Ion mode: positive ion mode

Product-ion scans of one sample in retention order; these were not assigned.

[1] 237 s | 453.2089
m/e: 81.0702 143.1100 209.0753 227.0589 286.1898 291.1597 309.1669 310.1664 335.1850 335.2125 433.2383 451.2050 451.2660 453.2112
Abundance: 0.022 0.024 0.024 0.042 0.023 0.042 0.096 0.026 0.041 0.022 0.048 0.033 0.474 1.000

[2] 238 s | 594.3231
m/e: 125.0950 192.1383 215.1258 277.0977 291.1581 479.2722 574.3243 574.8273 583.3386 591.3262 591.3813 591.8264 592.3215 594.3232
Abundance: 0.062 0.046 0.215 0.038 0.031 0.031 0.114 0.048 0.033 0.254 0.036 0.109 0.144 1.000

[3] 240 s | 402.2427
m/e: 211.1108 214.1196 215.1217 220.1168 229.1217 232.1299 306.6759 307.1800 315.6819 316.1835
Abundance: 0.025 1.000 0.034 0.063 0.143 0.036 0.079 0.023 0.159 0.049

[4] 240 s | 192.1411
m/e: 91.0538 100.0750 119.0486 120.0515 192.1379
Abundance: 0.022 0.048 0.754 0.063 1.000

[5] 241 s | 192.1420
m/e: 91.0537 100.0751 119.0485 120.0516
Abundance: 0.031 0.068 1.000 0.080

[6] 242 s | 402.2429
m/e: 211.1115 214.1196 215.1229 220.1168 229.1218 232.1293 238.1254 306.6774 307.1786 315.6818 316.1839
Abundance: 0.036 1.000 0.044 0.058 0.146 0.027 0.020 0.089 0.031 0.152 0.046

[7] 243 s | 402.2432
m/e: 211.1117 214.1199 215.1223 220.1176 229.1223 232.1299 238.1274 306.6777 307.1793 315.6827 316.1839
Abundance: 0.032 1.000 0.041 0.061 0.155 0.032 0.021 0.095 0.031 0.174 0.049

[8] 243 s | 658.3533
m/e: 161.0254 179.0361 192.1358 193.1395 276.0913 277.0924 294.1005 295.1050 312.1112 313.1165 467.2207 468.1703 468.2252 469.2355
Abundance: 0.077 0.062 0.077 0.045 0.781 0.129 1.000 0.233 0.192 0.051 0.746 0.029 0.313 0.044

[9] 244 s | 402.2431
m/e: 211.1121 214.1198 215.1232 220.1160 229.1215 232.1311 306.6780 307.1797 315.6822 316.1842
Abundance: 0.021 1.000 0.032 0.035 0.105 0.030 0.084 0.032 0.166 0.051

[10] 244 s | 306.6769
m/e: 118.0638 141.0808 146.0967 206.0991 211.1102 220.0604 220.1214 229.1218 230.1287 238.0720 238.1287 266.1031 305.1395 306.6781
Abundance: 0.185 0.053 0.064 0.093 0.175 0.056 0.240 1.000 0.074 0.055 0.108 0.075 0.067 0.287

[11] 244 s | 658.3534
m/e: 161.0267 179.0381 192.1380 249.1032 266.1041 276.0906 277.0953 294.1018 295.1063 312.1108 313.1144 467.2223 468.2236 469.2427
Abundance: 0.051 0.112 0.112 0.029 0.040 0.734 0.163 1.000 0.185 0.242 0.058 0.902 0.330 0.034

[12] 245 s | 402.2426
m/e: 211.1110 214.1199 215.1223 220.1171 229.1222 232.1291 306.6771 307.1783 315.6819 316.1829
Abundance: 0.025 1.000 0.032 0.046 0.110 0.029 0.097 0.030 0.180 0.060

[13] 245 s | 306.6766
m/e: 85.0956 192.1415 197.0477 202.0540 211.1104 215.1045 220.1161 223.0769 229.1232 231.1201 238.1260 248.1025 266.1087 284.1108
Abundance: 0.048 0.058 0.040 0.062 0.178 0.058 0.262 0.053 1.000 0.093 0.130 0.046 0.065 0.050

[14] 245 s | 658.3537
m/e: 161.0264 179.0354 192.1385 248.0950 266.1031 276.0893 277.0937 278.1008 294.0996 295.1047 312.1097 467.2227 468.2265 469.2224
Abundance: 0.041 0.078 0.047 0.027 0.034 0.654 0.140 0.025 1.000 0.164 0.163 0.790 0.263 0.055

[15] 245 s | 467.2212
m/e: 149.0955 161.0275 192.1336 201.0415 276.0927 277.1516 283.1494 294.1018 312.1136 430.2582 449.2986 465.2399 465.2745 467.2256
Abundance: 0.099 0.092 0.250 0.113 0.417 0.193 0.086 1.000 0.167 0.081 0.079 0.154 0.197 0.143

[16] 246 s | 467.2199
m/e: 192.1364 205.0821 236.1276 239.1354 266.1086 275.1631 276.0896 277.0926 294.1013 295.0999 312.1092 369.2066 373.2091 467.2247
Abundance: 0.342 0.095 0.126 0.098 0.143 0.136 0.814 0.101 1.000 0.126 0.425 0.098 0.141 0.450

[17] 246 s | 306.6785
m/e: 118.0653 131.0844 192.0289 211.1099 215.1051 218.0518 220.1175 229.1208 230.1292 238.1291 248.0937 266.1709 305.1472 306.6790
Abundance: 0.060 0.038 0.032 0.060 0.057 0.054 0.203 1.000 0.065 0.154 0.046 0.034 0.061 0.313

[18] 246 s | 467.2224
m/e: 161.0291 177.0287 179.0380 192.1383 193.1432 276.0897 294.0995 295.1022 296.1112 312.1108 316.1848 447.2569 465.2532 467.2237
Abundance: 0.143 0.069 0.113 0.298 0.071 0.659 1.000 0.103 0.078 0.223 0.080 0.080 0.305 0.310

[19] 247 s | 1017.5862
m/e: 133.0901 153.1171 199.1318 217.0567 251.1082 308.0734 380.1985 448.2871 730.9635 792.2982 827.3630 1013.5986 1015.5767 1017.5831
Abundance: 0.072 0.100 0.104 0.074 0.083 0.115 0.083 0.076 0.074 0.085 0.123 0.125 0.119 1.000

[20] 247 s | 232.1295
m/e: 118.0648 159.0779 197.1020 213.1258 214.1181 214.1659 215.0953 220.0579 220.1153 220.1595 224.1115 229.1203 230.1233
Abundance: 0.077 0.071 0.121 0.064 0.094 0.088 0.091 0.054 0.579 0.151 0.088 1.000 0.125

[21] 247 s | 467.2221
m/e: 99.0419 119.0480 179.0359 192.1381 273.1085 276.0891 277.0890 277.1516 294.1006 295.1088 312.1204 465.2516 465.2761 467.2259
Abundance: 0.071 0.078 0.069 0.108 0.094 0.292 0.087 0.086 1.000 0.115 0.122 0.116 0.083 0.378

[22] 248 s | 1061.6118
m/e: 133.0818 173.0603 176.0774 192.1383 199.1275 209.0514 266.9319 286.1064 471.1987 480.3048 543.1932 573.1747 715.1742 1061.6064
Abundance: 0.078 0.082 0.078 0.198 0.097 0.062 0.065 0.069 0.164 0.062 0.065 0.073 0.075 1.000

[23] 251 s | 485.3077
m/e: 123.0350 192.1366 229.1224 238.1274 243.1206 293.1719 294.1784 295.1510 306.6718 307.1780 310.0742 315.6822 483.2523 485.3074
Abundance: 0.061 0.119 0.244 0.068 0.067 0.156 0.088 0.061 0.109 0.060 0.083 0.122 0.223 1.000

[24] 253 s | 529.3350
m/e: 101.0590 127.0759 143.1075 192.1372 275.1572 335.1817 335.2104 336.0851 337.1047 337.1597 373.2215 527.2246 527.3402 529.3329
Abundance: 0.020 0.028 0.023 0.116 0.020 0.064 0.034 0.041 0.025 0.080 0.028 0.033 0.068 1.000

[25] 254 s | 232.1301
m/e: 118.0645 160.0600 162.0902 175.0151 197.0938 200.0842 213.0448 220.0633 220.1161 221.1016 221.1236 222.0997 229.1227 230.1313
Abundance: 0.055 0.044 0.039 0.050 0.040 0.037 0.035 0.065 0.284 0.042 0.040 0.047 1.000 0.097

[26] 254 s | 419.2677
m/e: 167.0636 192.1378 193.1404 214.1197 227.1255 228.1029 228.1354 229.1380 230.0931 241.1354 321.6670 322.6880 401.2462 417.2237
Abundance: 0.079 0.107 0.083 0.810 0.144 0.097 1.000 0.122 0.130 0.077 0.106 0.124 0.098 0.143

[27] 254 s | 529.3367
m/e: 123.0805 133.0977 184.0700 192.1333 229.1156 262.1565 335.1856 335.2175 337.1644 337.2011 338.1728 433.2473 527.2781 529.3345
Abundance: 0.050 0.042 0.060 0.058 0.055 0.038 0.092 0.043 0.065 0.078 0.051 0.038 0.039 1.000

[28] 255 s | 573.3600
m/e: 153.0894 159.0804 192.1377 231.1002 379.2169 380.2122 381.1896 385.2694 435.2532 537.3403 556.3529 571.3032 571.3464 573.3601
Abundance: 0.018 0.025 0.102 0.025 0.019 0.038 0.017 0.017 0.024 0.023 0.024 0.022 0.059 1.000

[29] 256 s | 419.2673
m/e: 140.1119 192.1382 214.1200 217.1186 227.1287 228.0830 228.1344 229.1387 230.1455 245.1425 321.1744 401.2498
Abundance: 0.027 0.107 0.070 0.022 0.026 0.021 1.000 0.046 0.035 0.022 0.022 0.034

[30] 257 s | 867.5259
m/e: 187.0879 291.1507 363.1577 423.2413 433.2507 449.3026 483.1904 537.2819 557.2551 673.2724 863.4673 864.2479 865.5222 867.5258
Abundance: 0.048 0.053 0.053 0.055 0.048 0.049 0.046 0.050 0.052 0.048 0.102 0.069 0.090 1.000

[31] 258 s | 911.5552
m/e: 119.0466 192.1309 228.0882 281.0915 369.2569 456.6502 489.1957 527.2235 581.2029 581.3142 583.4751 655.2874 909.5547 911.5555
Abundance: 0.029 0.032 0.032 0.031 0.028 0.028 0.031 0.044 0.031 0.037 0.033 0.030 0.046 1.000

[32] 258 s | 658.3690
m/e: 161.0258 162.0353 192.1385 197.0462 276.0912 277.0927 294.1002 295.1060 312.1122 467.1757 467.2202 468.2238 469.2290 656.4583
Abundance: 0.080 0.030 0.031 0.028 0.779 0.058 1.000 0.120 0.187 0.052 0.671 0.197 0.047 0.034

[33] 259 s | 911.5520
m/e: 163.0361 192.1382 211.0926 259.1456 527.2096 529.2585 541.1850 579.2371 716.3198 908.2814 908.7481 908.9736 909.5492 911.5583
Abundance: 0.039 0.091 0.037 0.041 0.056 0.038 0.046 0.047 0.047 0.041 0.041 0.038 0.097 1.000

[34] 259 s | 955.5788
m/e: 184.0744 192.1352 317.2341 395.1447 503.2483 530.6461 535.6578 596.3224 764.3189 951.5436 951.6190 953.4819 953.5446 955.5853
Abundance: 0.044 0.051 0.027 0.042 0.027 0.028 0.029 0.028 0.030 0.032 0.068 0.042 0.100 1.000

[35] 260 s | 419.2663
m/e: 192.1335 214.1190 215.1210 228.1348 229.1395 232.1301 246.1431 417.2224
Abundance: 0.030 0.555 0.069 1.000 0.135 0.033 0.052 0.027

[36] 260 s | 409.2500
m/e: 119.0480 206.1539 214.1193 215.1234 216.1260 218.1221 227.1252 228.1009 229.1236 236.1301 313.6855 314.6657 315.1603 322.6885
Abundance: 0.097 0.127 0.675 1.000 0.552 0.114 0.151 0.091 0.184 0.248 0.170 0.205 0.165 0.386

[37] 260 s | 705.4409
m/e: 184.0795 192.1363 248.0974 266.1066 283.1545 284.1075 320.1178 338.1248 356.1367 511.2432 512.2534 703.3516 703.4034 705.4393
Abundance: 0.038 0.038 0.154 0.175 0.035 0.040 0.085 0.148 0.047 0.174 0.095 0.034 0.036 1.000

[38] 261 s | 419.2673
m/e: 192.1386 214.1187 215.1243 228.1347 229.1372 232.1316 246.1433 321.6794 399.2209 417.2312 419.2684
Abundance: 0.044 0.736 0.075 1.000 0.094 0.053 0.035 0.025 0.024 0.033 0.050

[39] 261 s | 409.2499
m/e: 214.1189 215.1229 216.1251 218.1167 228.1026 229.1214 236.1315 313.6830 314.6610 315.1625 315.6726 316.1826 323.1876 407.2442
Abundance: 0.552 1.000 0.481 0.073 0.245 0.068 0.132 0.083 0.223 0.169 0.100 0.083 0.070 0.096

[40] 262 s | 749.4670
m/e: 192.1364 213.1202 217.0643 247.1227 349.1664 369.2131 387.2019 403.2500 503.2233 557.2774 558.3151 560.2888 747.4200 749.4645
Abundance: 0.094 0.027 0.025 0.027 0.035 0.036 0.042 0.022 0.022 0.025 0.032 0.037 0.106 1.000

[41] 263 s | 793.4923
m/e: 89.0604 191.0440 192.1374 214.8512 226.1214 283.1701 345.1958 435.2635 491.2420 605.3200 789.4594 790.4141 791.4355 793.4916
Abundance: 0.041 0.041 0.040 0.036 0.041 0.036 0.036 0.048 0.038 0.045 0.053 0.049 0.112 1.000

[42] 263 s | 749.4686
m/e: 192.1384 203.0932 239.1650 277.1416 367.1800 385.1933 535.2867 556.2656 557.3059 559.2407 561.2993 746.4111 747.3082 749.4630
Abundance: 0.082 0.054 0.045 0.040 0.044 0.058 0.041 0.042 0.055 0.046 0.071 0.051 0.046 1.000

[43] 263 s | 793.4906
m/e: 183.0974 184.0759 192.1340 201.1011 371.2152 385.3055 409.2715 557.7913 565.2711 599.2701 635.3557 761.4169 791.4577 793.4946
Abundance: 0.035 0.029 0.059 0.032 0.035 0.029 0.031 0.029 0.037 0.029 0.042 0.029 0.057 1.000

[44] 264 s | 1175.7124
m/e: 203.0668 265.1663 284.1039 383.2420 416.7622 587.3135 606.1741 776.3881 892.3469 950.5733 1171.6354 1172.6948 1173.6940 1175.7108
Abundance: 0.030 0.027 0.023 0.023 0.022 0.032 0.027 0.023 0.024 0.026 0.029 0.038 0.040 1.000

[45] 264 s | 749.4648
m/e: 111.0502 192.1376 214.1271 245.1445 351.1938 387.2043 555.2440 556.3125 557.3324 558.2930 559.1949 559.3282 747.4286 749.4659
Abundance: 0.056 0.099 0.053 0.056 0.082 0.067 0.069 0.112 0.069 0.075 0.065 0.065 0.106 1.000

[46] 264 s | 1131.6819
m/e: 178.1117 192.1344 193.9803 265.0831 461.2243 532.1332 565.2791 579.3524 661.3904 706.3765 765.4239 1031.5902 1129.6478 1131.6870
Abundance: 0.038 0.068 0.042 0.045 0.047 0.034 0.037 0.109 0.040 0.034 0.035 0.047 0.043 1.000

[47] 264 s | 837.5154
m/e: 85.0643 181.0466 192.1359 399.2296 457.1913 490.2054 643.2744 646.3497 679.4178 804.4482 833.4667 835.3866 835.4786 837.5170
Abundance: 0.044 0.058 0.161 0.053 0.057 0.046 0.044 0.060 0.046 0.045 0.051 0.049 0.052 1.000

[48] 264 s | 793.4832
m/e: 169.1286 184.0745 192.1372 245.1381 264.1355 315.1297 414.1984 433.2048 533.2247 587.2731 601.3005 695.7932 791.4326 793.4919
Abundance: 0.049 0.056 0.192 0.062 0.045 0.046 0.062 0.065 0.045 0.074 0.062 0.046 0.048 1.000

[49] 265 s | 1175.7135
m/e: 207.0993 306.0085 364.2019 392.1793 547.2029 598.8453 611.2778 694.3448 845.4779 1105.3380 1171.7391 1172.6448 1173.7028 1175.7089
Abundance: 0.052 0.049 0.042 0.048 0.045 0.048 0.041 0.040 0.048 0.038 0.062 0.063 0.049 1.000

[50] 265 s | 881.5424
m/e: 189.1313 192.1406 199.1272 293.1218 382.2023 439.2458 449.2664 689.2361 781.4559 822.4614 879.4235 879.4897 879.5167 881.5418
Abundance: 0.060 0.160 0.073 0.081 0.062 0.070 0.058 0.063 0.076 0.058 0.062 0.111 0.115 1.000

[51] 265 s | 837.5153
m/e: 214.1163 283.1366 284.0697 322.2454 395.1436 451.2483 643.2742 646.7805 717.2187 833.4414 834.4614 835.4659 835.5075 837.5161
Abundance: 0.098 0.088 0.164 0.088 0.083 0.083 0.095 0.078 0.078 0.083 0.137 0.088 0.090 1.000

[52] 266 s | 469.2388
m/e: 119.0520 179.0383 191.0397 192.1373 214.1235 276.0892 277.1457 277.1758 279.1570 294.0993 295.1012 312.1083 467.2221 469.2402
Abundance: 0.061 0.061 0.065 0.111 0.131 0.407 0.061 0.093 0.060 1.000 0.100 0.116 0.174 0.827

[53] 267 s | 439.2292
m/e: 163.1060 196.0764 199.1042 205.0917 210.1099 249.1437 305.1885 351.1844 369.1853 421.2566 436.3058 437.2498 437.3060 439.2284
Abundance: 0.088 0.065 0.077 0.067 0.065 0.079 0.088 0.067 0.073 0.114 0.100 0.173 0.071 1.000

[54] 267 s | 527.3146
m/e: 99.0413 133.0885 155.1081 167.1050 192.1379 333.1664 333.1960 334.1963 335.1845 335.2173 337.1928 467.2243 525.2639 527.3184
Abundance: 0.076 0.105 0.085 0.089 0.114 0.107 0.107 0.101 0.243 0.152 0.179 0.082 0.101 1.000

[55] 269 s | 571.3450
m/e: 143.1034 192.1335 214.1194 227.1409 299.2023 377.1964 378.2007 379.2094 381.1513 381.1934 415.2384 568.3240 569.2623 571.3436
Abundance: 0.081 0.113 0.066 0.091 0.074 0.205 0.087 0.062 0.110 0.110 0.101 0.125 0.229 1.000

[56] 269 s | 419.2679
m/e: 155.1075 214.1190 215.1240 227.1264 228.1358 229.1412 230.0925 233.1113 245.1375 399.2386 400.2450 417.2289 417.2643 419.2717
Abundance: 0.045 0.565 0.050 0.187 1.000 0.209 0.057 0.086 0.072 0.178 0.077 0.063 0.100 0.160

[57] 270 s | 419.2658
m/e: 133.1046 192.1391 214.1201 215.1220 227.1265 228.1361 229.1401 232.1269 245.1411 246.1468 399.2371 400.2405 401.2352 417.2628
Abundance: 0.042 0.109 0.527 0.079 0.096 1.000 0.178 0.042 0.084 0.040 0.135 0.061 0.049 0.114

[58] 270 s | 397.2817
m/e: 119.0473 125.0951 133.0637 134.0683 192.1379 193.1423 206.1532 207.1559 395.2338
Abundance: 0.067 0.031 0.159 0.024 0.421 0.038 1.000 0.095 0.021

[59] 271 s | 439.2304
m/e: 143.1043 184.0740 192.1348 211.1003 217.0748 225.1302 249.1405 251.1732 252.1614 263.1222 294.1039 436.2686 437.2786 439.2316
Abundance: 0.086 0.061 0.153 0.057 0.068 0.057 0.061 0.070 0.072 0.059 0.068 0.167 0.130 1.000

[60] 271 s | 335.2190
m/e: 85.0288 95.0829 127.1124 195.0991 209.0739 211.1105 220.1154 287.2059 306.6729 310.0833 315.6865 318.1797 333.2026 335.2201
Abundance: 0.046 0.040 0.042 0.056 0.056 0.073 0.061 0.048 0.059 0.051 0.095 0.048 0.069 1.000

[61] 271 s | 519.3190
m/e: 192.1384 201.1274 305.1206 325.1576 327.1570 355.2084 359.2004 373.2084 469.2144 483.2902 501.3126 504.3006 517.3159 519.3266
Abundance: 0.337 0.118 0.098 0.176 0.101 0.106 0.128 0.108 0.106 0.156 0.138 0.136 0.422 1.000

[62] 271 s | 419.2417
m/e: 192.1403 197.0857 214.1204 226.1242 227.1261 228.1349 229.1383 230.0931 321.6761 399.2365 400.2433 401.2492 417.2628 419.2389
Abundance: 0.182 0.062 0.238 0.084 0.291 0.971 0.108 0.079 0.065 0.466 0.154 0.092 0.125 1.000

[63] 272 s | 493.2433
m/e: 192.1395 197.0927 211.1127 215.1035 220.1184 229.1206 238.1296 249.1088 306.6781 315.6818 327.1934 402.2394 491.2945 493.2373
Abundance: 0.338 0.094 0.404 0.099 0.518 1.000 0.111 0.139 0.637 0.855 0.092 0.342 0.093 0.516

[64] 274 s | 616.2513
m/e: 192.1389 267.9401 269.9395 287.9470 331.9500 353.9525 393.9752 395.0789 425.1218 426.1252 475.9931 540.0089 613.3082 613.3608
Abundance: 0.250 0.234 0.200 0.152 0.168 0.156 0.255 0.208 1.000 0.386 0.170 0.410 0.230 0.172

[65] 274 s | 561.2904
m/e: 157.0843 192.1392 214.1160 227.1255 369.1815 369.2269 371.1800 372.1630 373.1894 387.2047 401.2173 525.2792 543.2745 559.3277
Abundance: 0.388 0.552 0.284 0.459 0.366 0.426 0.279 0.306 0.481 0.421 1.000 0.421 0.678 0.798

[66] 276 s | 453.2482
m/e: 119.0457 184.0860 191.1070 192.1357 227.1291 265.1378 351.2085 360.7053 433.2375 450.2498 451.1722 451.2283 451.2704 453.2433
Abundance: 0.081 0.076 0.103 0.249 0.182 0.090 0.072 0.066 0.072 0.076 0.068 0.085 0.308 1.000

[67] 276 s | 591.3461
m/e: 97.1029 171.1000 192.1386 214.1198 215.1263 232.1295 303.1836 403.2014 405.2611 588.3542 588.8067 589.3020 589.3652 591.3378
Abundance: 0.047 0.059 0.044 1.000 0.173 0.049 0.049 0.053 0.094 0.056 0.058 0.112 0.050 0.138

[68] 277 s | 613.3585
m/e: 125.0947 133.0859 171.1018 192.1429 209.1274 209.1567 215.1285 221.1498 231.1420 303.1815 421.2524 423.2372 610.3202 611.3215
Abundance: 0.142 0.154 0.188 0.239 0.149 0.113 1.000 0.120 0.142 0.137 0.147 0.166 0.248 0.451

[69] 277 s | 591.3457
m/e: 177.1146 189.1083 192.1370 211.1086 214.1198 215.1273 216.1293 245.1400 259.1515 392.2448 405.2456 589.2941 589.3361 589.3766
Abundance: 0.053 0.097 0.162 0.052 1.000 0.264 0.062 0.063 0.098 0.057 0.069 0.055 0.170 0.116

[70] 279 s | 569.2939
m/e: 123.0818 125.0960 133.0647 185.1216 192.1349 215.1269 229.1246 251.1598 379.2147 381.1890 435.2626 566.3694 567.3176 569.2933
Abundance: 0.141 0.146 0.133 0.157 0.572 0.157 0.240 0.182 0.243 0.254 0.141 0.381 0.332 1.000

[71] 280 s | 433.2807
m/e: 133.0640 148.1324 183.1083 193.1086 241.1344 242.1520 243.1247 243.1551 257.1937 259.1555 266.1033 314.6720 336.1244 431.2423
Abundance: 0.092 0.081 0.152 0.084 0.155 1.000 0.118 0.097 0.108 0.079 0.089 0.113 0.084 0.178

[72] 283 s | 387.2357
m/e: 119.0484 120.0513 121.0560 192.1372 193.1406 194.1445 195.0948 195.1418 220.1160 315.6821 352.2692 385.2544 385.2976 387.2346
Abundance: 0.219 0.172 0.037 0.681 1.000 0.508 0.025 0.028 0.020 0.021 0.024 0.026 0.027 0.566

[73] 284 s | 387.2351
m/e: 119.0497 120.0495 121.0536 192.1384 193.1411 194.1452 195.1491 206.0874 220.1144 229.1213 315.6792 385.2320 387.2345
Abundance: 0.197 0.130 0.042 0.507 1.000 0.518 0.038 0.021 0.022 0.025 0.027 0.022 0.513

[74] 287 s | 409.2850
m/e: 119.0479 120.0508 164.1076 192.1380 193.1420 214.1175 215.1221 216.1251 218.1530 219.1570
Abundance: 0.208 0.021 0.103 0.570 0.084 0.035 0.071 0.032 1.000 0.117

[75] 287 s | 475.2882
m/e: 95.0848 193.1187 199.1353 211.1436 219.1534 288.2502 387.2132 455.2668 467.6760 472.2759 473.1931 473.2585 473.3082 475.2844
Abundance: 0.036 0.033 0.033 0.053 0.031 0.054 0.035 0.050 0.039 0.030 0.032 0.059 0.143 1.000

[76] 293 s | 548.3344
m/e: 125.0955 135.0766 135.0941 355.2838 357.1695 357.2045 358.2134 359.2215 387.2346 437.2812 533.3138 545.3265 546.2817 546.3311
Abundance: 0.095 0.065 0.062 0.110 0.162 1.000 0.289 0.085 0.083 0.079 0.064 0.105 0.085 0.077

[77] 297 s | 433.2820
m/e: 109.0983 192.1402 214.1188 215.1227 231.0994 240.1337 242.1499 243.1542 251.0727 263.0791 310.1402 319.2952 329.1644 431.2479
Abundance: 0.022 0.029 0.552 0.084 0.025 0.071 1.000 0.159 0.024 0.023 0.023 0.023 0.027 0.095

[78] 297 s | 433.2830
m/e: 214.1189 215.1240 229.1212 232.1283 240.1346 242.1515 243.1552 330.1987 431.2370
Abundance: 0.832 0.072 0.024 0.038 0.029 1.000 0.151 0.027 0.073

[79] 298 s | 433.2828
m/e: 159.1211 192.1387 214.1199 215.1251 233.1261 240.1364 241.1301 242.1508 243.1525 260.1608 261.1622 321.1893 323.6737 431.2423
Abundance: 0.036 0.055 0.594 0.088 0.029 0.083 0.051 1.000 0.111 0.051 0.031 0.031 0.027 0.072

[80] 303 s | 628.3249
m/e: 171.1040 181.1209 191.1058 199.1337 245.1382 276.0896 435.2355 437.1947 438.1898 595.3386 614.3654 625.3132 625.3723 626.3692
Abundance: 0.140 0.158 0.094 0.089 0.092 0.126 0.092 1.000 0.215 0.124 0.103 0.146 0.118 0.103

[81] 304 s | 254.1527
m/e: 91.0547 109.1026 111.0424 119.0481 135.1141 182.0671 193.1440 214.1178 219.1762 222.0984 229.1257 230.1182 231.1204 254.1516
Abundance: 0.442 0.090 0.078 0.110 0.087 0.081 0.084 1.000 0.122 0.084 0.215 0.107 0.107 0.537

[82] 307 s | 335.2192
m/e: 110.0634 179.1013 192.1342 220.1240 227.0529 229.1182 230.0685 264.0754 294.0977 298.1470 315.1953 315.6816 318.1976 335.2216
Abundance: 0.056 0.069 0.071 0.099 0.060 0.058 0.077 0.084 0.090 0.084 0.082 0.122 0.064 1.000

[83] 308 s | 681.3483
m/e: 177.0935 177.1293 184.0755 239.1660 437.2194 481.2585 491.1277 493.2371 494.2460 665.3857 678.4041 679.3227 679.4626 681.3396
Abundance: 0.052 0.046 0.065 0.056 0.071 0.046 0.160 0.134 0.075 0.079 0.106 0.107 1.000 0.517

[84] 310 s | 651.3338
m/e: 119.0467 184.0747 215.1268 254.0527 335.2162 429.2629 437.2271 460.2513 462.2234 473.7428 648.8598 649.3575 649.3903 651.3364
Abundance: 0.114 0.109 0.186 0.117 0.129 0.120 0.114 0.114 0.134 0.114 0.117 0.283 0.197 1.000

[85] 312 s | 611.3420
m/e: 95.0860 133.0888 157.0846 215.1259 225.1494 227.1269 409.2242 421.2327 423.2282 424.2436 451.2286 608.3047 609.3288 611.3361
Abundance: 0.113 0.139 0.125 0.115 0.131 0.164 0.198 0.146 0.131 0.115 0.099 0.109 0.313 1.000

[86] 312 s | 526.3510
m/e: 95.0499 133.0823 161.0930 192.1325 214.1204 331.1895 333.2014 335.2182 336.2248 337.1098 337.2352 339.2548 524.2879 524.8140
Abundance: 0.032 0.038 0.034 0.034 0.030 0.046 0.124 1.000 0.176 0.098 0.072 0.038 0.032 0.047

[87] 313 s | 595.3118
m/e: 163.1113 167.1084 192.1380 214.1203 215.1222 232.1328 405.2526 406.2549 406.2943 407.2025 592.3372 592.3963 593.3151 595.3072
Abundance: 0.030 0.031 0.025 1.000 0.211 0.038 0.155 0.041 0.024 0.077 0.027 0.041 0.040 0.394

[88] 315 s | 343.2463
m/e: 97.0978 105.0678 111.0773 125.0959 127.1131 179.1405 196.0942 197.1166 213.1559 230.1203 298.1436 332.6910 341.2783 343.2498
Abundance: 0.105 0.077 0.077 0.197 0.113 0.100 0.074 0.126 0.092 0.085 0.077 0.085 0.108 1.000

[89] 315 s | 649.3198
m/e: 171.1017 175.0880 199.1308 249.1056 266.1479 457.2038 461.2197 646.3194 646.4061 646.4585 647.3060 647.3763 647.4224 649.3204
Abundance: 0.080 0.083 0.105 0.129 0.089 0.107 0.136 0.103 0.188 0.092 0.094 0.246 0.172 1.000

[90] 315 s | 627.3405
m/e: 135.1132 199.1341 213.1108 227.1270 271.9418 383.2037 435.2431 437.2262 453.2419 609.3317 624.0306 624.3384 625.0357 625.3177
Abundance: 0.151 0.181 0.310 0.345 0.170 0.210 0.181 0.151 0.199 0.345 1.000 0.178 0.205 0.340

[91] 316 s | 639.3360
m/e: 81.0675 137.0945 199.1349 211.0938 366.1895 403.2004 415.2011 437.2177 580.3652 636.3845 636.4372 637.3221 637.3855 639.3398
Abundance: 0.052 0.049 0.045 0.068 0.056 0.062 0.048 0.066 0.045 0.130 0.046 0.198 0.130 1.000
